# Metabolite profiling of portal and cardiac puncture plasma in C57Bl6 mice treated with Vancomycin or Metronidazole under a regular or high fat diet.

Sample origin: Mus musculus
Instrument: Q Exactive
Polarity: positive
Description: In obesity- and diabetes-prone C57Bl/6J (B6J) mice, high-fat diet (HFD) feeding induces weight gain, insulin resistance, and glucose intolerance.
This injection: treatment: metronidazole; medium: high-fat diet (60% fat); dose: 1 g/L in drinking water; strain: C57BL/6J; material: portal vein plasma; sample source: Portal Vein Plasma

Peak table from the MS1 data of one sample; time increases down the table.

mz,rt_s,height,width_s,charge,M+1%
783.630,429,9.0e5,5,1,55
104.052,429,4.5e5,1,-,-
652.406,429,4.0e5,4,1,31
737.430,429,3.1e5,4,1,25
172.059,429,2.2e5,4,-,-
130.086,429,3.1e6,3,1,7
377.230,430,1.2e6,4,2,32
799.661,430,1.1e6,6,-,-
736.426,430,7.8e5,4,-,-
368.717,430,2.7e5,3,2,44
133.031,430,1.9e6,3,1,5
104.052,430,6.6e5,2,1,3
771.630,430,3.7e5,4,1,50
148.042,431,2.2e6,5,1,5
176.065,431,1.3e6,1,-,-
166.052,431,8.7e5,5,1,6
194.021,431,6.2e5,4,-,-
302.194,431,2.8e5,4,1,17
170.024,431,2.3e5,4,-,-
757.614,431,1.5e6,4,1,48
344.226,431,3.1e5,3,1,16
759.630,432,2.5e6,5,1,48
773.646,432,9.4e5,6,1,57
312.038,432,3.1e5,5,-,-
781.612,432,2.8e5,7,1,53
192.158,433,3.4e5,5,-,-
244.051,433,2.3e5,4,-,-
727.562,433,5.0e5,11,1,47
482.216,433,4.1e5,3,1,20
147.076,433,4.0e5,4,-,-
745.615,433,3.7e5,4,1,46
329.140,433,6.9e5,3,1,15
397.127,433,3.0e5,3,1,24
274.109,434,2.8e5,3,1,10
114.091,434,8.8e5,5,-,-
729.584,434,2.3e6,5,1,46
102.127,434,1.5e6,1,-,-
364.103,435,5.2e5,6,1,18
198.184,435,3.7e5,37,-,-
751.565,435,3.3e5,3,1,53
706.583,435,5.8e5,8,-,-
753.581,435,5.3e5,3,1,48
81.017,435,4.8e5,11,-,-
253.116,435,4.8e5,3,1,14
114.091,435,1.2e6,1,-,-
123.091,435,7.2e5,2,1,10
717.584,435,4.2e5,4,1,47
116.106,435,4.7e5,1,-,-
78.171,435,2.9e5,1,-,-
102.127,436,1.6e6,3,-,-
116.106,436,2.1e6,1,-,-
78.172,436,5.9e5,2,-,-
78.172,437,8.5e5,4,-,-
114.091,438,3.4e6,4,1,7
236.163,438,2.3e5,3,1,14
78.173,438,1.2e6,3,-,-
78.284,438,4.9e5,4,-,-
78.283,438,3.4e5,3,-,-
443.295,438,3.2e5,3,1,23
343.283,438,2.5e5,4,2,43
726.052,438,3.8e5,3,-,-
86.096,439,1.3e6,2,-,-
184.072,439,8.3e5,6,1,7
102.127,439,1.6e6,2,-,-
696.432,439,2.2e5,3,1,30
689.553,439,2.2e6,3,1,43
399.243,439,1.4e6,4,2,39
719.564,439,4.0e5,3,1,46
780.452,439,3.3e5,3,1,43
357.233,439,2.8e5,4,2,34
90.976,440,1.9e6,1,-,-
98.096,440,3.5e5,4,-,-
85.076,440,4.2e5,3,-,-
675.537,441,5.3e5,4,1,39
102.127,441,1.9e6,1,-,-
401.721,441,3.0e5,2,2,31
793.537,441,7.0e5,5,1,50
779.521,441,2.4e5,3,1,26
791.521,441,2.2e5,4,1,69
723.535,441,1.3e6,5,1,51
711.535,442,1.2e6,2,1,42
697.519,442,9.4e5,3,1,40
232.114,442,2.7e5,2,-,-
765.506,442,2.3e5,2,-,-
158.956,443,5.3e5,3,-,-
236.070,443,1.4e6,6,-,-
635.874,443,1.3e6,6,-,-
226.960,443,1.3e6,6,-,-
226.932,443,4.9e5,7,-,-
403.052,443,3.8e5,3,-,-
363.927,443,2.6e6,6,-,-
226.941,443,2.0e6,6,-,-
226.965,443,7.0e5,2,-,-
70.539,443,2.4e5,6,-,-
736.851,444,2.4e6,5,1,16
737.352,444,5.8e5,5,2,66
159.966,444,1.7e6,6,-,-
185.114,444,5.5e5,6,-,-
85.648,444,2.5e5,5,-,-
295.940,444,1.1e6,6,-,-
